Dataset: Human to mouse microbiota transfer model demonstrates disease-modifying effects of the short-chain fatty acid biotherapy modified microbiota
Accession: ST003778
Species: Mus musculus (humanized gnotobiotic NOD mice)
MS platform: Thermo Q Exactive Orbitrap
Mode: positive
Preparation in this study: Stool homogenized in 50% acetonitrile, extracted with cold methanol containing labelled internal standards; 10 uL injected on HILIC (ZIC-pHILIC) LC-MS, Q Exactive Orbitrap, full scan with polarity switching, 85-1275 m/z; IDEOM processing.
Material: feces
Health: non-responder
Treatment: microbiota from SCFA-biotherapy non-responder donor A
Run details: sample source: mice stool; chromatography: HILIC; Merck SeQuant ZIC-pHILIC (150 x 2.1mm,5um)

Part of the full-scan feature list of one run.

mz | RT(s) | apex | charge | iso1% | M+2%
351.1551 | 553 | 2.3e6 | - | - | -
344.1335 | 553 | 1.6e6 | - | - | -
336.1925 | 553 | 1.6e6 | - | - | -
285.1443 | 553 | 1.2e6 | - | - | -
369.1412 | 553 | 1.2e6 | - | - | -
212.1288 | 553 | 1.0e6 | - | - | -
169.0691 | 553 | 9.8e5 | - | - | -
377.1699 | 553 | 9.5e5 | - | - | -
216.1233 | 554 | 2.8e6 | - | - | -
208.0834 | 554 | 2.4e6 | - | - | -
203.1031 | 554 | 2.2e6 | - | - | -
391.2379 | 554 | 1.3e6 | - | - | -
322.1132 | 554 | 1.0e6 | - | - | -
382.1497 | 554 | 1.0e6 | - | - | -
180.1365 | 554 | 9.5e5 | - | - | -
322.1439 | 555 | 3.5e6 | - | - | -
216.0698 | 555 | 3.0e6 | - | - | -
334.1291 | 555 | 2.0e6 | - | - | -
293.1866 | 555 | 1.2e6 | - | - | -
437.1879 | 555 | 1.0e6 | - | - | -
321.1435 | 555 | 9.6e5 | - | - | -
284.1254 | 556 | 4.5e6 | - | - | -
467.2509 | 556 | 1.3e6 | - | - | -
361.1716 | 556 | 1.1e6 | - | - | -
218.1391 | 556 | 1.1e6 | - | - | -
161.0924 | 556 | 9.8e5 | - | - | -
332.1336 | 557 | 2.0e6 | - | - | -
99.0441 | 558 | 2.9e6 | - | - | -
146.0603 | 558 | 1.7e6 | - | - | -
338.1717 | 558 | 1.7e6 | - | - | -
209.0678 | 558 | 1.2e6 | - | - | -
219.0972 | 558 | 1.2e6 | - | - | -
318.1819 | 558 | 1.0e6 | - | - | -
199.0803 | 558 | 9.7e5 | - | - | -
154.0866 | 559 | 5.0e6 | - | - | -
208.1185 | 559 | 4.0e6 | - | - | -
241.1014 | 559 | 1.8e6 | - | - | -
367.1499 | 559 | 1.2e6 | - | - | -
289.1399 | 560 | 2.7e6 | - | - | -
409.1728 | 560 | 2.4e6 | - | - | -
293.1114 | 560 | 2.3e6 | - | - | -
378.1187 | 560 | 1.8e6 | - | - | -
232.0611 | 560 | 1.4e6 | - | - | -
177.0334 | 560 | 1.2e6 | - | - | -
262.0808 | 560 | 1.1e6 | - | - | -
118.0864 | 560 | 1.0e6 | - | - | -
359.1806 | 560 | 9.7e5 | - | - | -
179.0821 | 561 | 3.0e6 | - | - | -
215.0816 | 561 | 2.6e6 | - | - | -
187.1083 | 561 | 2.0e6 | - | - | -
218.0927 | 561 | 1.7e6 | - | - | -
266.1141 | 561 | 1.6e6 | - | - | -
321.1578 | 561 | 1.6e6 | - | - | -
263.1025 | 561 | 1.4e6 | - | - | -
369.1393 | 561 | 1.0e6 | - | - | -
360.1654 | 562 | 4.6e6 | - | - | -
262.1654 | 562 | 4.5e6 | - | - | -
252.1086 | 562 | 4.3e6 | - | - | -
172.1084 | 562 | 4.2e6 | - | - | -
252.1235 | 562 | 3.7e6 | 1 | 25 | -
253.0935 | 562 | 3.0e6 | - | - | -
275.0755 | 562 | 2.9e6 | - | - | -
175.1083 | 562 | 2.3e6 | - | - | -
215.1376 | 562 | 2.3e6 | - | - | -
463.1801 | 562 | 1.6e6 | - | - | -
215.0856 | 562 | 1.6e6 | - | - | -
202.0717 | 562 | 1.1e6 | - | - | -
189.0764 | 562 | 9.9e5 | - | - | -
229.1442 | 562 | 9.5e5 | - | - | -
111.0441 | 563 | 3.8e6 | - | - | -
291.1083 | 563 | 2.9e6 | - | - | -
327.1269 | 563 | 1.7e6 | - | - | -
276.1594 | 563 | 1.7e6 | - | - | -
350.1444 | 563 | 1.5e6 | - | - | -
313.0903 | 563 | 1.3e6 | - | - | -
303.1348 | 563 | 1.2e6 | - | - | -
209.1182 | 563 | 1.2e6 | - | - | -
441.1968 | 563 | 1.1e6 | - | - | -
253.0707 | 563 | 1.0e6 | - | - | -
305.1502 | 563 | 9.7e5 | - | - | -
278.0890 | 564 | 4.6e6 | - | - | -
162.0765 | 564 | 3.2e6 | - | - | -
354.2030 | 564 | 2.3e6 | - | - | -
215.1204 | 564 | 2.2e6 | - | - | -
241.1551 | 564 | 2.0e6 | - | - | -
267.1208 | 564 | 1.9e6 | - | - | -
158.1180 | 564 | 1.7e6 | - | - | -
369.1664 | 564 | 1.6e6 | - | - | -
293.1493 | 564 | 1.3e6 | - | - | -
218.0818 | 564 | 1.1e6 | - | - | -
110.0602 | 564 | 1.0e6 | - | - | -
245.1387 | 564 | 9.5e5 | - | - | -
387.2722 | 564 | 1.7e6 | - | - | -
227.1282 | 564 | 1.4e6 | - | - | -
404.1549 | 564 | 1.1e6 | - | - | -
272.1264 | 566 | 2.0e6 | - | - | -
243.1345 | 566 | 1.1e6 | - | - | -
334.0929 | 567 | 2.7e6 | - | - | -
186.1131 | 567 | 1.8e6 | - | - | -
244.0817 | 567 | 1.7e6 | - | - | -
309.0969 | 567 | 1.2e6 | - | - | -
407.1850 | 567 | 9.7e5 | - | - | -
326.1586 | 568 | 2.0e6 | - | - | -
241.0709 | 569 | 1.4e6 | - | - | -
126.0664 | 569 | 1.4e6 | - | - | -
225.0871 | 569 | 1.3e6 | - | - | -
245.1502 | 569 | 1.2e6 | - | - | -
113.0347 | 569 | 1.1e6 | - | - | -
153.0662 | 569 | 9.9e5 | - | - | -
397.1975 | 569 | 9.9e5 | - | - | -
152.0710 | 570 | 3.4e6 | - | - | -
347.1579 | 570 | 2.1e6 | 1 | 35 | -
169.0500 | 570 | 1.5e6 | - | - | -
360.1291 | 570 | 1.2e6 | - | - | -
379.1720 | 570 | 1.0e6 | - | - | -
288.1243 | 571 | 3.3e6 | - | - | -
298.1485 | 571 | 1.1e6 | - | - | -
224.1035 | 572 | 3.2e6 | - | - | -
324.1445 | 572 | 2.8e6 | - | - | -
371.1455 | 572 | 1.6e6 | - | - | -
215.0860 | 572 | 1.3e6 | - | - | -
159.0768 | 572 | 1.0e6 | - | - | -
254.1245 | 573 | 3.9e6 | - | - | -
339.1549 | 573 | 2.8e6 | - | - | -
224.1135 | 573 | 2.1e6 | - | - | -
455.1168 | 573 | 1.9e6 | - | - | -
470.2150 | 573 | 1.9e6 | - | - | -
342.1326 | 573 | 1.8e6 | - | - | -
364.1388 | 573 | 1.7e6 | - | - | -
412.1619 | 573 | 1.5e6 | - | - | -
357.1660 | 573 | 1.3e6 | - | - | -
261.1451 | 573 | 1.1e6 | - | - | -
404.1551 | 573 | 1.0e6 | - | - | -
387.1759 | 574 | 4.2e6 | - | - | -
112.0395 | 574 | 3.2e6 | - | - | -
376.1598 | 574 | 2.2e6 | - | - | -
396.1922 | 574 | 1.9e6 | - | - | -
390.1876 | 574 | 1.3e6 | - | - | -
310.1141 | 574 | 1.1e6 | - | - | -
188.1288 | 574 | 1.0e6 | - | - | -
211.1082 | 574 | 9.5e5 | - | - | -
213.1238 | 575 | 4.3e6 | - | - | -
236.1136 | 575 | 2.1e6 | - | - | -
207.0870 | 575 | 1.7e6 | - | - | -
394.1618 | 575 | 1.5e6 | - | - | -
320.1977 | 575 | 1.5e6 | - | - | -
427.1706 | 575 | 1.4e6 | - | - | -
374.1447 | 575 | 1.2e6 | - | - | -
268.1546 | 575 | 1.2e6 | - | - | -
291.1339 | 575 | 9.6e5 | - | - | -
246.1452 | 576 | 2.6e6 | - | - | -
400.1599 | 576 | 2.2e6 | - | - | -
172.0609 | 576 | 1.1e6 | - | - | -
292.1660 | 576 | 9.8e5 | - | - | -
294.1812 | 577 | 3.8e6 | - | - | -
359.2657 | 577 | 3.1e6 | - | - | -
205.1189 | 577 | 2.4e6 | - | - | -
310.1497 | 577 | 1.4e6 | - | - | -
481.3032 | 577 | 1.3e6 | - | - | -
153.0550 | 577 | 1.0e6 | - | - | -
309.1448 | 578 | 3.0e6 | - | - | -
436.1841 | 578 | 2.1e6 | - | - | -
235.1083 | 578 | 1.3e6 | - | - | -
175.0799 | 580 | 1.7e6 | - | - | -
286.0925 | 580 | 1.6e6 | - | - | -
341.1346 | 580 | 1.5e6 | - | - | -
300.1067 | 580 | 1.2e6 | - | - | -
166.0502 | 580 | 9.7e5 | - | - | -
249.0857 | 581 | 1.7e6 | - | - | -
100.0394 | 581 | 1.4e6 | - | - | -
235.0716 | 581 | 1.3e6 | - | - | -
210.1237 | 581 | 1.2e6 | - | - | -
186.0403 | 581 | 1.2e6 | - | - | -
338.1433 | 581 | 1.1e6 | - | - | -
217.0717 | 582 | 2.4e6 | - | - | -
264.1451 | 582 | 2.1e6 | - | - | -
370.1632 | 582 | 1.4e6 | - | - | -
132.0659 | 582 | 9.8e5 | - | - | -
247.1085 | 583 | 4.4e6 | - | - | -
250.1078 | 583 | 2.3e6 | - | - | -
238.0711 | 583 | 1.9e6 | - | - | -
345.1660 | 583 | 1.7e6 | - | - | -
374.2068 | 583 | 1.5e6 | - | - | -
212.1044 | 583 | 1.3e6 | - | - | -
278.0646 | 583 | 1.3e6 | - | - | -
336.1288 | 583 | 1.0e6 | - | - | -
344.1837 | 584 | 2.4e6 | - | - | -
416.1552 | 584 | 1.7e6 | - | - | -
170.0930 | 584 | 1.0e6 | - | - | -
311.1235 | 584 | 2.7e6 | - | - | -
261.0706 | 584 | 1.2e6 | - | - | -
183.0770 | 585 | 1.9e6 | - | - | -
377.1355 | 585 | 1.1e6 | - | - | -
239.1030 | 586 | 3.2e6 | - | - | -
134.0815 | 587 | 1.0e6 | - | - | -
202.0716 | 588 | 1.6e6 | - | - | -
154.0979 | 589 | 4.7e6 | - | - | -
171.1132 | 589 | 2.3e6 | - | - | -
259.0803 | 589 | 2.2e6 | - | - | -
362.1816 | 589 | 2.1e6 | - | - | -
